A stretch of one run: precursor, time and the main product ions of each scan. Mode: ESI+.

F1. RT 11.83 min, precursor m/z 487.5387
169.0594 14
185.0863 37
253.0728 21
281.0448 9
325.1823 100
326.1339 27
331.0865 7
358.2409 5
398.1454 17
399.2895 17
415.2327 36
416.2271 38
417.1760 14
418.2553 10
424.2662 5
450.2480 5
456.2425 6
459.2365 6
468.0665 5
469.2845 9
470.1285 8
471.2428 5

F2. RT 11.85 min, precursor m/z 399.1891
156.1408 5
168.0945 7
182.1659 3
200.0851 27
201.1341 6
213.1826 5
217.2224 5
225.1315 4
243.1726 4
286.1923 3
299.1655 2
324.1916 4
325.1643 26
326.1801 7
355.2193 9
357.2150 5
370.2773 15
371.3150 3
380.2271 100
381.2374 20
382.2107 3

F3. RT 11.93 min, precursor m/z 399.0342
156.1336 8
168.1725 6
182.1192 2
200.1139 22
201.1689 3
213.1426 2
214.1565 3
217.2361 6
225.1264 5
243.1648 5
276.1973 3
286.1670 3
325.1974 9
326.2174 3
338.1995 2
355.1961 9
357.1411 6
358.2711 3
370.2600 13
371.2489 4
380.2451 100
381.2496 19

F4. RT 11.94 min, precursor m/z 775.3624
325.0641 7
326.2522 4
360.2579 4
399.2253 100
400.1687 5
410.2018 5
425.1974 5
428.1178 5
440.2466 7
441.2540 4
445.2093 8
455.1659 5
464.1408 6
471.1982 6
575.2527 4
681.2405 5
730.2050 5
755.4553 11
756.3541 19
757.3705 16
758.4209 9
773.4360 7

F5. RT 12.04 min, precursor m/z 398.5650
156.1160 2
168.1274 2
170.1528 6
182.1100 4
199.1346 3
200.0846 10
201.1488 3
203.2512 7
213.1888 4
214.0861 55
215.0803 5
217.1295 6
229.1688 6
300.1358 6
325.1605 18
341.1695 5
342.1785 6
357.2333 7
370.2399 19
371.2571 5
380.2438 100
381.2474 20

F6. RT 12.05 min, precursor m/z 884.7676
469.2024 7
470.1805 7
472.2239 20
487.1989 11
579.2874 7
651.2538 17
739.3796 14
740.3877 10
741.3671 11
795.4257 9
811.4600 94
812.4326 58
813.3889 100
814.3170 31
839.3804 8
840.4144 17
841.4122 39
842.3547 14
865.4426 20
866.3638 38
867.4200 20
881.4568 7

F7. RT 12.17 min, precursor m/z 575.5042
255.0469 100
256.0602 17
257.0630 3
299.2061 3
325.1953 4
343.1358 11
446.2093 2
505.1489 2

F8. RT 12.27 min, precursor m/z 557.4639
282.2762 7
282.8974 6
298.1726 4
299.1576 100
300.1484 15
343.1750 80
344.1624 23
397.1484 9
411.1827 4
425.2328 5
439.1626 14
440.1638 5
453.2312 54
454.2009 34
455.1930 21
456.1904 7
469.2373 17
470.2262 5
497.2029 24
498.1873 5
538.2888 5
539.1628 5

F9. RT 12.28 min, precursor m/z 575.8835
255.0360 100
256.0648 25
257.0485 28
258.1154 7
291.1467 6
299.0801 13
300.0898 7
313.2764 6
317.1158 8
325.0969 87
326.1244 16
343.1681 23
344.0946 6
360.0999 5
410.1492 6
505.1785 12
506.1231 10
507.1738 7
556.2333 8
557.2408 7
559.2475 15
564.8662 12

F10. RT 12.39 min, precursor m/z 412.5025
170.1524 8
182.1299 11
196.1393 5
213.1501 6
214.0980 32
215.1033 4
217.1660 7
225.1567 5
231.1654 3
243.0869 4
324.1507 5
338.1177 2
353.1710 3
354.2194 2
355.1859 10
356.2038 4
371.3016 4
384.2821 18
385.3218 3
394.2293 100
395.2558 23

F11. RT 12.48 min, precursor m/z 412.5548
170.1399 7
182.0556 9
183.1015 3
196.0536 4
199.1545 3
213.1732 8
214.1066 30
215.1140 4
217.2005 7
225.2553 3
243.2085 3
288.0807 2
300.2233 3
355.1700 6
371.2246 5
384.2528 15
385.2484 4
393.3203 2
394.2336 100
395.2110 18
396.2720 3

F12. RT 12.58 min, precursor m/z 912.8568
483.1652 11
484.1940 6
501.1805 11
596.1963 5
609.2474 5
679.2397 11
697.2310 11
698.1937 5
706.3610 5
744.3988 7
823.4343 8
839.4446 8
840.5143 7
841.3990 100
842.3753 49
851.3505 6
867.4296 5
868.4744 14
869.4365 37
870.3521 22
894.4465 29
895.4018 21

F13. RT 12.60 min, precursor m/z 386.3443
170.1175 14
175.1303 2
191.1623 5
196.1225 8
214.0864 4
215.0886 2
358.2445 7
368.2348 100
369.2401 15

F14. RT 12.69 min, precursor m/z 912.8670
483.2518 12
484.2001 8
501.2118 11
502.1631 4
596.1418 4
679.2529 9
680.2347 4
697.2449 10
744.3404 8
823.3713 8
839.4603 10
840.4847 9
841.3973 100
842.3934 57
851.4135 6
852.3980 5
868.4353 12
869.3971 45
870.3998 18
876.4428 4
894.4344 32
895.3998 18

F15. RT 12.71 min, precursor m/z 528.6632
341.0469 22
411.1080 14
412.1409 12
415.1366 11
439.2044 15
458.1581 61
459.1552 27
481.1436 12
483.1589 100
484.1266 24
486.2086 60
487.1522 22
488.1630 20
489.1541 10
504.1940 14
504.8159 17
505.3125 17
505.8499 23
506.1740 25
506.5915 15
506.9757 13
507.9284 18

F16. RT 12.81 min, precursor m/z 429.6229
161.1472 8
168.1259 38
169.0963 3
194.1123 24
195.1011 3
196.0774 3
214.0091 4
261.1420 11
285.2257 3
314.1228 3
358.2797 3
382.2775 11
383.2400 3
386.2815 3
392.2235 15
393.3167 3
394.2762 7
395.3472 2
410.2439 56
411.2495 13
412.2578 100
413.2603 14

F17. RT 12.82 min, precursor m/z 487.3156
185.0837 100
186.1077 6
212.2577 2
299.1321 4
315.2947 2
325.1302 29
326.1379 6
394.4666 12
395.4216 5

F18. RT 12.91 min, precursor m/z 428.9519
161.1643 3
168.0689 12
194.1555 7
196.1576 3
214.1069 4
261.1369 5
338.2400 2
356.2213 3
358.2661 2
382.2685 5
384.2518 3
392.2660 4
393.2426 2
394.2855 12
410.2705 18
411.2737 6
412.2701 100

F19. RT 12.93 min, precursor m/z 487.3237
185.0985 100
186.2228 8
212.2124 4
256.0221 4
299.1421 6
300.1527 4
305.0640 3
315.2007 14
325.1516 33
326.1005 10
343.1667 5
376.0125 4
387.1531 4
394.3396 27
395.2415 4
416.1201 4
427.1783 3
428.2438 4
468.3823 8
469.1757 11
470.2342 4
471.2456 4

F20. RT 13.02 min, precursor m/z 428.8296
161.1375 6
168.1377 41
169.2023 4
189.1456 3
194.0907 32
195.1212 2
196.0883 10
214.0476 4
261.1479 9
316.1605 5
356.1655 6
358.2359 5
380.2556 2
382.2468 15
383.1547 2
384.2437 6
392.2269 10
393.1858 3
394.2234 6
410.2580 68
411.2345 19
412.2629 100

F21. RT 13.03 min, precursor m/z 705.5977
299.1799 17
300.1945 3
325.1561 6
343.1754 7
359.1986 2
385.1523 7
403.1437 4
436.2024 5
437.2706 24
438.2706 6
439.2749 6
440.2520 2
455.2768 17
456.2789 7
660.3630 3
661.2906 100
662.2699 31
663.2744 12
687.2759 47
688.2712 18
689.2745 5

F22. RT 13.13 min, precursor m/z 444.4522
161.1410 8
184.1003 4
189.1174 4
210.0854 3
233.1511 4
259.1142 3
261.1438 23
285.2146 2
288.1194 5
311.0927 3
314.1517 2
316.2504 7
317.2264 3
318.1871 2
329.1514 6
342.2378 7
360.1759 100
361.1626 21
362.2019 3
426.1071 2

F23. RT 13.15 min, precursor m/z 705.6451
291.1541 3
299.1665 43
300.1848 8
325.1660 3
343.1617 22
344.1819 3
385.1714 5
403.1255 8
437.1978 5
438.3116 3
455.2722 16
456.2316 4
589.4282 5
661.3113 100
662.3040 31
663.2726 8
669.4761 21
670.4469 6
686.3063 5
687.3069 65
688.2557 28
689.2598 9

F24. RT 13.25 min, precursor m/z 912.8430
483.1833 10
484.1873 7
485.1841 4
501.1728 12
609.2256 4
679.2131 11
697.2712 10
744.3037 7
745.3483 6
823.3732 7
824.3992 6
839.4130 7
840.4575 9
841.3733 100
842.3628 59
851.4405 7
868.4915 12
869.4241 37
870.4013 21
876.3796 4
894.3911 35
895.3934 19

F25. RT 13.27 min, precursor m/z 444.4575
161.1475 8
184.0774 3
210.0889 3
233.1702 5
259.1969 5
261.1636 21
262.1770 3
285.1188 4
288.1099 3
311.2552 5
314.2220 5
316.1654 13
317.2619 3
318.1763 5
329.1380 4
342.1772 11
360.1728 100
361.1941 19
382.1798 2
408.2560 2
426.2191 7
427.2794 3

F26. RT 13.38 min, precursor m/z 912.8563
483.1694 10
484.2044 5
485.2368 6
501.1693 9
679.2363 10
680.2297 5
697.2408 9
698.2342 4
744.2947 5
823.4426 5
839.3918 6
840.4705 7
841.3986 100
842.3659 47
868.4185 11
869.4211 40
870.4346 14
876.3842 4
877.4272 4
892.4916 3
894.4068 32
895.3832 15

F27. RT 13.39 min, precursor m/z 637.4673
299.2084 51
300.1637 9
311.1599 11
325.1760 38
329.1831 100
330.1567 29
335.2249 16
341.3481 8
343.1614 43
429.2769 10
453.2475 16
457.2767 9
458.2231 10
573.2950 77
574.2329 24
601.3691 44
602.3326 9
618.3618 10
619.2967 14
620.3132 9
632.3718 7
635.4640 32

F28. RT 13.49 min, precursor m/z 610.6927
231.1467 2
313.2881 2
325.1478 30
326.1132 10
343.1231 4
371.2371 4
382.1680 100
383.1845 22
384.0903 4
426.1525 77
427.1531 17
492.1813 2
551.4854 2
564.2480 3
575.3893 2
592.2426 2
593.3354 2
594.9097 2
595.3416 20

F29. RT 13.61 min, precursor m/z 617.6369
297.1666 8
299.1672 100
303.2278 10
317.2236 11
320.2311 64
321.1723 21
325.1102 13
343.2000 93
349.2225 9
360.2072 10
383.2145 10
428.2138 87
429.2216 24
444.2533 24
573.3420 8
581.4431 8
597.4877 8
598.2867 9
599.3683 20
600.3344 12
601.2513 11
615.3599 14

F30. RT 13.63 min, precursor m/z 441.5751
131.1592 12
159.1758 12
173.1040 16
175.1201 18
187.1125 23
189.1994 18
191.1877 15
205.1560 31
216.1153 13
217.1337 17
233.1889 51
235.1652 28
243.1094 15
256.9371 15
287.2724 34
289.2347 13
297.2375 13
325.1465 100
405.3171 23
422.1738 42
423.2095 46
424.2906 44

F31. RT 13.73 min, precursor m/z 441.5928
212.0532 5
227.0877 6
255.1411 6
261.0508 10
270.3330 8
296.2683 7
315.1069 7
317.1534 6
325.1525 100
326.0777 15
338.1049 8
371.1699 7
395.2315 6
397.0251 7
422.2121 24
423.1826 49
423.4433 8
424.1269 14
424.3040 9
425.0666 6
431.6997 6
437.0741 7

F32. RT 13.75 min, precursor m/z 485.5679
283.9539 7
325.1097 32
345.1187 8
359.1632 9
371.1689 7
373.9995 17
383.1568 20
399.0842 7
427.3226 8
439.1952 12
440.2377 100
441.2159 35
442.2424 8
444.0142 8
457.3250 7
466.2345 19
466.5031 7
467.1978 13
469.2876 11
481.1895 8
481.4032 8
482.4582 10

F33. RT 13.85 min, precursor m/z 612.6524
310.2397 10
378.1590 3
432.2231 8
450.2225 100
451.2246 28
452.2025 7
594.2460 7
595.2550 5

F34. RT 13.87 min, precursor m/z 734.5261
325.1672 32
326.1108 11
331.1792 5
332.1854 3
369.1183 45
370.1610 8
375.1092 32
376.1246 5
378.2647 4
422.2575 28
423.0914 5
423.2664 5
466.2236 100
467.1818 29
468.1482 4
593.1693 6
619.1521 64
620.1579 28
621.1534 3
637.1088 56
638.1567 22
690.2389 6

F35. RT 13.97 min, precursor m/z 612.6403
310.1961 9
378.1807 2
396.2106 4
397.9182 2
432.2346 5
450.2441 100
451.2158 27
452.2390 5
594.2650 11
595.2711 6

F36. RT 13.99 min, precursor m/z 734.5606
325.1915 25
369.1304 38
375.1222 23
422.2674 32
431.2020 14
435.2108 17
466.2238 100
467.2377 25
505.2509 13
619.1125 58
620.1760 34
629.4181 24
637.1801 43
638.1432 17
689.3777 26
691.4346 77
692.3879 24
707.3992 30
708.3994 15
715.4321 23
717.2511 12
732.3622 16

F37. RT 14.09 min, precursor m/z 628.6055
269.1657 100
270.1769 13
282.1925 35
283.1584 9
325.1763 16
369.1200 13
451.2693 2
466.2015 8
469.2831 3
487.3502 3
489.2466 2
513.2394 92
514.2202 32
515.2586 6
529.1718 5
530.0952 5
531.1978 8
532.2441 5
591.2618 3

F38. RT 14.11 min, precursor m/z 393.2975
149.0307 27
150.0306 40
167.0449 28
177.0869 16
189.7718 22
207.1470 16
235.2013 19
251.1387 13
267.1344 57
268.2070 30
270.1453 23
279.9977 12
281.1523 100
282.1672 24
289.1157 15
294.2092 12
335.2501 17
336.1466 17
346.2405 12
375.2209 36
377.2877 19
384.2720 16

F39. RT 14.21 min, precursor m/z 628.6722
185.0927 4
269.1727 100
270.1725 13
282.1949 22
283.2223 4
299.1240 5
325.1588 10
343.2508 3
369.1693 7
382.1685 3
383.1009 3
422.1866 2
466.3138 4
487.3342 3
511.2916 6
513.2332 44
514.2365 15
515.2156 3
529.1320 20
530.1210 6
531.1993 11
532.2227 5

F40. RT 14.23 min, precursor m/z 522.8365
255.1583 16
268.2943 6
270.3350 68
271.2410 6
283.1462 8
298.3411 100
299.3674 24
395.2332 6
395.6811 7
429.2607 7
450.2711 8
453.4265 7
461.4212 6
464.2912 6
465.2424 9
477.1034 6
481.3305 7
488.2585 6
491.2236 6
504.2899 12
505.2786 17
506.3371 13

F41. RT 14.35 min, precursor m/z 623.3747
299.1889 58
300.2144 10
301.1420 4
313.1331 2
325.2109 7
326.1354 3
343.1444 100
344.1413 23
371.2639 4
410.1775 2
441.2650 19
442.2263 3
604.2806 2
605.4360 6

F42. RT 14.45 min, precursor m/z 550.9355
261.1662 6
285.1371 6
296.3301 4
298.3464 100
303.1646 4
325.1500 9
343.1201 12
345.2463 4
347.1440 8
393.1961 8
444.1812 11
445.2436 29
446.2613 6
461.3856 7
465.3273 9
469.1977 3
490.3200 3
491.2494 11
491.3977 5
531.3640 4
533.2141 5
549.3922 3

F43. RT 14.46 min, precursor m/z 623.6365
299.1515 53
300.1696 8
325.1526 2
343.1572 100
344.1503 16
371.1570 2

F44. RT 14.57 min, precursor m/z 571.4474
257.1658 11
271.1500 15
299.1745 68
300.1737 16
343.1436 100
344.1154 42
345.2357 13
371.1726 8
399.1988 24
400.1755 8
429.3162 8
482.3186 11
509.3762 12
513.3533 9
525.3672 8
535.3583 15
537.4141 94
539.3042 25
551.3120 9
553.3652 32
554.4026 15
569.3071 44

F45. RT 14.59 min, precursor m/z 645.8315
261.1992 14
291.1829 72
293.1552 17
299.1714 18
319.2282 100
321.1580 20
333.1514 24
335.1725 18
343.2025 22
347.2236 33
349.2194 24
375.2602 40
377.2705 42
389.2886 23
390.3283 23
391.2906 15
444.2182 14
459.2520 21
600.3500 26
626.9926 14
628.3001 24
629.4219 21

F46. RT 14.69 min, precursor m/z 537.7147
197.1241 12
213.1038 3
253.1848 2
255.1268 100
256.1058 13
367.3030 2
425.2297 2
476.0002 2
479.4526 2
491.3233 3
492.2387 2
520.3926 2
521.3326 2

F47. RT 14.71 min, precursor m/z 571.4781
299.1406 35
300.1869 12
313.1974 6
314.2497 6
326.1287 6
343.1492 100
344.1626 30
371.1946 9
399.1493 6
415.3520 11
469.1999 6
482.3737 5
509.3173 19
511.2905 8
526.3387 8
527.3844 11
537.3239 8
539.2495 15
540.3621 11
552.3990 12
553.3383 37
554.2797 31

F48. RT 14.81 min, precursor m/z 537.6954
196.0253 2
197.0527 17
213.0654 13
255.1404 100
256.1397 15
287.0007 3
338.0844 2
369.1468 3
408.2704 2
421.3391 5
425.2609 2
479.3914 6
491.3618 2
497.2673 8
518.2551 2
519.2794 2
520.3290 4

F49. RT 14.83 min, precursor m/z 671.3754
299.1573 7
319.2375 46
320.2309 8
325.1855 21
326.1572 8
335.1474 7
375.2443 65
376.2209 14
382.1804 61
383.1460 16
425.2269 7
426.1580 100
427.1440 16
429.2484 12
557.3118 5
582.1974 6
596.1641 6
610.1541 23
611.1183 8
612.2254 5
653.4214 5
669.3409 18

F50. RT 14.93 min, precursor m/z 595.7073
213.0808 3
255.1513 23
256.2049 4
271.1412 18
272.1060 2
299.1530 7
313.1871 100
314.1951 15
343.1659 12
434.2436 3
437.2923 2

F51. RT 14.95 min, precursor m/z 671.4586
319.2518 100
320.2366 15
325.1743 18
375.2979 92
376.2531 13
382.1637 28
383.2104 12
391.1264 17
426.1641 54
427.1398 10
429.2805 14
430.2286 13
485.2123 11
501.2943 19
515.3510 22
563.2688 9
608.2296 9
610.2596 15
627.3894 16
637.3895 9
653.4300 18
669.4623 87

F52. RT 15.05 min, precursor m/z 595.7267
213.1931 4
255.1537 20
256.1787 2
271.1160 10
299.2473 7
310.1213 3
313.1559 100
314.2001 8
315.2379 4
343.1520 16
344.1760 4
434.2376 5

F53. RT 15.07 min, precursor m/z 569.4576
255.1398 23
269.2559 21
271.0444 8
299.1844 55
300.0844 7
303.2277 11
312.2198 8
313.1641 62
314.2055 9
321.2008 11
325.1006 40
326.1768 15
327.1825 9
328.2936 9
343.1428 100
371.1662 16
497.2667 9
509.3550 7
511.2972 7
535.3016 15
550.4636 9
551.4313 9

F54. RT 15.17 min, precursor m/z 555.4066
269.1682 7
298.2148 8
299.2410 13
315.1096 21
316.1060 8
325.1702 30
327.1188 10
341.0935 100
342.1582 13
343.1302 18
359.1719 6
367.2051 7
392.1841 6
485.3325 11
493.3546 15
494.3669 6
496.3344 6
509.3708 8
525.3402 8
538.2620 7
553.3092 32
553.4789 10

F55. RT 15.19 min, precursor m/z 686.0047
299.2080 5
331.2675 5
343.0612 7
367.3621 5
385.2968 12
395.1670 7
405.1895 16
515.3185 100
531.6479 7
640.3834 5
651.3347 9
665.4251 5
669.3973 7
671.7416 6
678.3345 5
679.3549 13
680.4807 21
681.3666 29
681.6069 12
682.4246 17
683.3846 39
684.3289 12

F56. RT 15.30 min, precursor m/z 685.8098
261.1780 31
299.2732 23
341.1777 13
348.1780 34
353.3052 18
354.2693 59
389.3026 12
399.2405 11
428.2714 11
479.1779 12
479.5565 15
489.2724 35
515.3483 100
527.2714 15
528.2306 46
553.5221 13
584.5844 34
647.3972 13
649.1935 56
667.4272 13
668.4594 22
683.5350 35

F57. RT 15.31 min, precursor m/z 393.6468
199.1059 7
200.0296 3
209.1290 3
211.1496 6
213.1764 3
215.1243 5
225.1716 4
226.1417 4
227.1714 4
230.2883 3
249.1376 4
251.1602 8
265.1878 9
267.1694 19
268.1569 100
269.1661 46
270.1526 6
283.3145 5
309.1719 10
335.2289 16
336.3080 4
375.2617 10

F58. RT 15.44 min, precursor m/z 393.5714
151.0563 3
171.1170 4
199.1336 8
211.1704 8
213.1417 3
223.1554 4
227.1444 6
251.1550 5
263.2010 3
265.2072 4
267.1534 20
268.1403 100
269.1414 36
270.1627 3
283.2446 4
309.1773 7
323.1894 4
335.2395 22
336.2061 4
348.2428 3
375.2668 5
376.2852 3

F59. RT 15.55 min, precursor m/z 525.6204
299.1746 61
300.1663 17
301.2292 3
325.1582 100
326.1178 16
327.1710 7
343.1522 8
453.3446 3
454.3029 3
455.3109 3
486.1152 2
504.1199 2

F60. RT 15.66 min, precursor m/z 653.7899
299.1544 6
313.1193 4
325.1589 100
326.1590 17
333.1862 5
339.2382 3
343.1558 3
351.3242 3
371.2130 14
399.1141 3
419.0496 4
419.2883 5
449.3041 3
509.3016 10
567.2987 3
581.2313 3
582.2705 3
583.4196 3
591.2050 3
607.3190 3
635.4191 15
636.4977 9

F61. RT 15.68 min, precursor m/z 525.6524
299.1765 100
300.1751 21
325.1418 85
326.1382 14
327.1147 3
343.1375 24
344.1581 4
454.3609 3
455.2709 3

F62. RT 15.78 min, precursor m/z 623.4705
277.1904 7
299.1976 20
303.1780 5
309.2671 5
321.1807 6
321.8264 5
325.0569 20
343.1980 38
344.0971 13
355.0218 5
367.2945 25
368.2753 5
391.0219 6
395.2735 7
468.3659 6
469.0997 9
547.3704 10
557.3712 5
579.3475 6
587.5686 5
605.3216 7
621.4188 100

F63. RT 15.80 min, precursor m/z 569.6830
221.2095 5
299.1442 10
325.1736 100
326.1240 19
327.1978 4
335.2106 3
343.2287 3
363.2276 3
371.0721 5
371.3181 3
417.2642 3
423.3734 3
424.2649 3
483.3059 3
497.3442 13
498.3081 8
499.3082 17
523.5117 3
525.2540 3
551.3589 5
553.1776 3
567.4219 3

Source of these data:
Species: Fungi
MS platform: amaZon X
Preparation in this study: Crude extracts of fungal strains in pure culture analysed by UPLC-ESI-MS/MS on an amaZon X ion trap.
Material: crude extract of pure fungal culture
Method: UPLC-ESI-MS/MS, amaZon X
Setting: root endosphere isolate
Data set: Metabolomics-based chemotaxonomy of root endophytic fungi - UPLC-ESI-MS/MS dataset
